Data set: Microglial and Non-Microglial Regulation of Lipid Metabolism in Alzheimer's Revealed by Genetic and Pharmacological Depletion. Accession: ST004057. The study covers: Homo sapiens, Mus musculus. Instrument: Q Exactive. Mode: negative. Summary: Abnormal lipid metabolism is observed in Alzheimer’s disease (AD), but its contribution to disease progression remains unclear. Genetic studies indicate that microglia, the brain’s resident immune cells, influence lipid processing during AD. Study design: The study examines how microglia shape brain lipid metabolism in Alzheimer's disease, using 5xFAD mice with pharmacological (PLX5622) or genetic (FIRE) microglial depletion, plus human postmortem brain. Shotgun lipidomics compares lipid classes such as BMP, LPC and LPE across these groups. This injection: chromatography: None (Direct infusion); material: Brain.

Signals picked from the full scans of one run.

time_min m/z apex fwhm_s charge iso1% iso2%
2.36 858.618 9.3e4 16 - - -
2.36 942.920 8.7e4 16 - - -
2.37 826.511 1.1e6 30 - - -
2.37 797.561 4.4e5 11 - - -
2.37 904.613 3.6e5 30 - - -
2.37 700.524 3.3e5 30 1 45 -
2.37 868.558 3.0e5 28 - - -
2.37 904.926 2.2e5 53 - - -
2.37 509.953 2.2e5 16 - - -
2.37 752.496 1.8e5 30 - - -
2.37 852.934 1.8e5 53 - - -
2.37 742.936 1.7e5 20 - - -
2.37 833.606 1.5e5 28 - - -
2.37 754.571 1.3e5 28 - - -
2.37 725.934 1.1e5 27 - - -
2.37 686.000 9.5e4 35 - - -
2.37 670.939 9.1e4 10 - - -
2.37 679.006 8.5e4 26 - - -
2.37 818.932 8.3e4 12 - - -
2.38 858.516 2.4e5 29 - - -
2.38 839.558 2.2e5 47 - - -
2.38 799.483 1.6e5 40 - - -
2.38 863.634 1.5e5 46 - - -
2.38 792.525 1.4e5 10 - - -
2.38 838.625 1.1e5 28 - - -
2.38 855.933 1.1e5 54 - - -
2.38 581.291 1.1e5 6 - - -
2.38 909.544 1.1e5 41 - - -
2.38 747.992 9.9e4 24 - - -
2.38 717.120 9.3e4 26 - - -
2.38 762.007 9.1e4 27 - - -
2.38 630.097 8.1e4 6 - - -
2.39 842.542 2.7e5 29 - - -
2.39 921.924 1.8e5 31 - - -
2.39 737.485 1.3e5 50 - - -
2.39 589.044 1.1e5 29 - - -
2.39 856.959 1.0e5 4 - - -
2.40 883.529 4.9e5 28 - - -
2.40 754.937 4.3e5 55 - - -
2.40 524.275 4.1e5 40 1 36 -
2.40 905.616 2.2e5 28 - - -
2.40 695.473 2.2e5 32 - - -
2.40 767.515 1.4e5 28 - - -
2.40 786.942 1.3e5 32 - - -
2.40 926.927 1.3e5 40 - - -
2.40 736.947 1.1e5 24 - - -
2.40 668.960 1.1e5 31 - - -
2.40 750.920 1.0e5 34 - - -
2.40 652.039 9.5e4 23 - - -
2.40 736.966 9.3e4 36 - - -
2.40 625.099 9.0e4 19 - - -
2.40 726.942 9.0e4 6 - - -
2.40 620.958 8.6e4 17 - - -
2.40 776.938 8.4e4 5 - - -
2.41 767.561 4.2e5 30 - - -
2.41 820.558 4.0e5 52 - - -
2.41 952.831 3.8e5 57 - - -
2.41 968.939 2.4e5 52 - - -
2.41 760.509 1.9e5 29 - - -
2.41 642.941 1.6e5 28 - - -
2.41 752.941 1.4e5 30 - - -
2.41 676.944 1.3e5 7 - - -
2.41 875.924 9.7e4 8 - - -
2.41 678.073 9.6e4 44 - - -
2.41 839.008 8.6e4 21 - - -
2.41 721.499 8.4e4 12 - - -
2.41 553.086 8.2e4 5 - - -
2.42 870.924 3.2e5 51 - - -
2.42 886.840 3.1e5 58 - - -
2.42 744.551 2.6e5 28 - - -
2.42 825.574 2.3e5 28 - - -
2.42 798.555 2.2e5 28 - - -
2.42 559.949 2.1e5 10 - - -
2.42 781.531 1.4e5 28 - - -
2.42 847.557 1.2e5 30 - - -
2.42 887.606 1.1e5 29 - - -
2.42 673.076 9.6e4 12 - - -
2.42 568.966 9.1e4 3 - - -
2.42 722.449 1.7e6 53 - - -
2.42 726.540 3.4e5 40 - - -
2.42 766.511 2.7e5 19 - - -
2.42 681.470 2.4e5 11 - - -
2.42 811.520 2.4e5 29 - - -
2.42 725.449 2.4e5 28 - - -
2.42 716.519 2.3e5 30 1 48 -
2.42 592.945 1.8e5 21 - - -
2.42 688.945 1.8e5 30 - - -
2.42 843.545 1.6e5 11 - - -
2.42 729.559 1.4e5 11 - - -
2.42 542.949 1.4e5 11 - - -
2.42 852.838 1.3e5 31 - - -
2.42 789.521 1.2e5 10 - - -
2.42 597.068 1.1e5 16 - - -
2.42 616.081 9.4e4 30 - - -
2.42 709.453 9.4e4 4 - - -
2.42 786.926 9.3e4 12 - - -
2.42 988.924 8.9e4 34 - - -
2.42 595.133 8.7e4 26 - - -
2.42 638.948 8.3e4 6 - - -
2.42 551.089 8.2e4 3 - - -
2.42 757.071 8.0e4 4 - - -
2.43 768.527 3.6e6 48 1 46 30
2.43 795.546 2.4e6 52 1 57 -
2.43 779.513 1.6e6 29 1 14 -
2.43 906.629 5.4e5 29 - - -
2.43 840.526 5.3e5 48 - - -
2.43 792.542 3.1e5 30 - - -
2.43 720.935 2.6e5 53 - - -
2.43 742.535 2.3e5 29 - - -
2.43 837.532 2.1e5 29 - - -
2.43 821.541 2.1e5 29 - - -
2.43 764.517 1.9e5 28 - - -
2.43 809.503 1.5e5 29 - - -
2.43 703.104 1.3e5 10 - - -
2.43 850.566 9.1e4 21 - - -
2.43 760.944 9.0e4 6 - - -
2.44 954.922 5.6e5 57 - - -
2.44 952.928 2.0e5 30 - - -
2.44 609.946 1.7e5 29 - - -
2.44 544.314 1.7e5 10 - - -
2.44 776.554 1.5e5 31 - - -
2.44 538.956 1.0e5 20 - - -
2.44 738.942 1.0e5 11 - - -
2.44 721.113 9.6e4 12 - - -
2.44 821.932 9.1e4 32 - - -
2.44 820.620 8.5e4 8 - - -
2.44 682.006 8.3e4 8 - - -
2.45 816.527 7.4e5 29 - - -
2.45 806.541 6.0e5 40 1 50 -
2.45 822.537 1.8e5 28 - - -
2.45 812.532 1.6e5 30 - - -
2.45 800.495 1.3e5 32 - - -
2.45 825.927 1.1e5 12 - - -
2.45 865.497 1.1e5 28 - - -
2.45 785.504 1.1e5 9 - - -
2.45 747.992 9.8e4 9 - - -
2.45 817.574 9.4e4 25 - - -
2.45 750.982 9.2e4 36 - - -
2.45 696.021 9.0e4 15 - - -
2.45 774.026 8.8e4 4 - - -
2.45 703.006 8.1e4 10 - - -
2.45 733.976 8.1e4 26 - - -
2.46 808.499 1.8e5 27 - - -
2.46 832.509 1.1e5 14 - - -
2.46 815.070 1.0e5 18 - - -
2.46 728.047 9.9e4 16 - - -
2.46 860.935 9.3e4 10 - - -
2.46 799.057 8.5e4 14 - - -
2.47 626.947 1.3e5 5 - - -
2.54 820.621 8.0e4 4 - - -
2.56 892.926 1.1e5 23 - - -
2.56 603.473 8.2e4 23 - - -
2.56 676.944 8.1e4 3 - - -
2.57 798.555 1.9e5 16 - - -
2.57 686.950 1.1e5 48 - - -
2.57 763.521 8.0e4 5 - - -
2.59 892.482 1.5e5 19 - - -
2.59 740.065 8.0e4 12 - - -
2.60 725.934 1.1e5 11 - - -
2.60 671.140 9.0e4 5 - - -
2.60 630.097 8.5e4 8 - - -
2.60 817.574 8.4e4 11 - - -
2.61 717.523 9.0e4 27 - - -
2.61 774.026 8.2e4 6 - - -
2.63 825.927 1.1e5 11 - - -
2.63 804.933 2.4e5 47 - - -
2.63 530.298 1.6e5 8 - - -
2.63 854.496 1.3e5 16 - - -
2.63 860.935 9.8e4 19 - - -
2.63 876.930 9.2e4 14 - - -
2.63 553.086 8.9e4 3 - - -
2.63 838.625 8.7e4 10 - - -
2.63 760.944 8.3e4 7 - - -
2.63 712.436 8.3e4 14 - - -
2.63 551.089 8.2e4 16 - - -
2.64 920.921 8.9e5 55 - - -
2.64 854.929 5.5e5 55 - - -
2.64 886.918 2.6e5 48 - - -
2.64 787.526 1.8e5 31 - - -
2.64 868.946 1.7e5 8 - - -
2.64 936.915 1.7e5 51 - - -
2.64 918.925 1.6e5 18 - - -
2.64 774.480 1.4e5 4 - - -
2.64 581.117 1.4e5 8 - - -
2.64 763.548 1.2e5 10 1 78 -
2.64 756.587 1.1e5 38 - - -
2.64 870.973 1.1e5 14 - - -
2.64 737.504 1.1e5 12 - - -
2.64 552.955 1.0e5 8 - - -
2.64 875.924 9.3e4 4 - - -
2.65 827.514 6.5e5 12 - - -
2.65 816.571 2.0e5 10 - - -
2.65 748.521 2.0e5 20 - - -
2.65 829.511 1.7e5 15 - - -
2.65 758.485 1.3e5 9 - - -
2.65 776.548 1.2e5 8 - - -
2.65 736.389 1.0e5 14 - - -
2.65 661.531 1.0e5 60 - - -
2.65 858.618 8.4e4 22 - - -
2.65 776.938 8.4e4 13 - - -
2.65 843.526 8.2e4 8 - - -
2.65 638.948 8.0e4 8 - - -
2.66 819.528 1.4e5 12 - - -
2.66 736.947 9.7e4 6 - - -
2.66 675.937 8.6e4 6 - - -
2.70 776.555 1.4e5 21 - - -
2.70 768.952 1.1e5 17 - - -
2.70 775.930 9.2e4 10 - - -
2.70 942.920 8.9e4 18 - - -
2.70 619.072 8.1e4 17 - - -
2.74 673.076 9.9e4 21 - - -
2.75 636.027 8.1e4 24 - - -
2.77 798.554 1.6e5 10 - - -
2.83 892.612 9.8e4 14 - - -
2.83 812.533 9.5e4 18 - - -
2.83 838.625 8.5e4 29 - - -
2.83 703.006 8.3e4 21 - - -
2.83 806.565 8.0e4 9 - - -
2.92 787.529 1.3e5 4 - - -
3.08 787.526 1.0e5 6 - - -
3.12 748.522 1.4e5 13 - - -
3.12 798.555 1.2e5 29 - - -
3.22 892.612 9.1e4 5 - - -
3.22 767.515 8.0e4 16 - - -
3.24 792.932 8.0e4 6 - - -
3.39 620.942 9.1e4 18 - - -
3.39 559.949 8.2e4 4 - - -
3.53 792.932 8.3e4 4 - - -
3.55 604.947 8.1e4 7 - - -
3.67 776.554 1.0e5 21 - - -
3.67 742.936 8.2e4 5 - - -
3.68 808.583 8.3e4 27 - - -
3.72 721.499 8.8e4 5 - - -
3.72 528.306 8.5e4 12 - - -
3.72 509.953 8.1e4 6 - - -
3.73 798.554 1.6e5 3 - - -
3.80 659.943 1.1e5 8 - - -
3.81 825.927 8.1e4 7 - - -
3.83 692.939 1.1e5 17 - - -
3.83 592.945 1.0e5 14 - - -
3.83 756.586 8.3e4 21 - - -
3.83 604.947 8.2e4 3 - - -
3.84 888.932 9.2e4 16 - - -
3.84 740.998 8.2e4 6 - - -
3.86 500.959 2.0e5 5 - - -
3.86 559.950 1.2e5 7 - - -
3.86 509.953 9.9e4 7 - - -
3.86 774.480 9.3e4 35 - - -
3.86 892.612 8.8e4 18 - - -
3.86 737.504 8.6e4 4 - - -
3.86 870.552 8.2e4 6 - - -
3.86 918.925 9.5e4 20 - - -
3.86 812.533 8.2e4 10 - - -
3.87 576.951 9.0e4 3 - - -
3.87 542.949 8.0e4 5 - - -
3.94 620.942 9.5e4 18 - - -
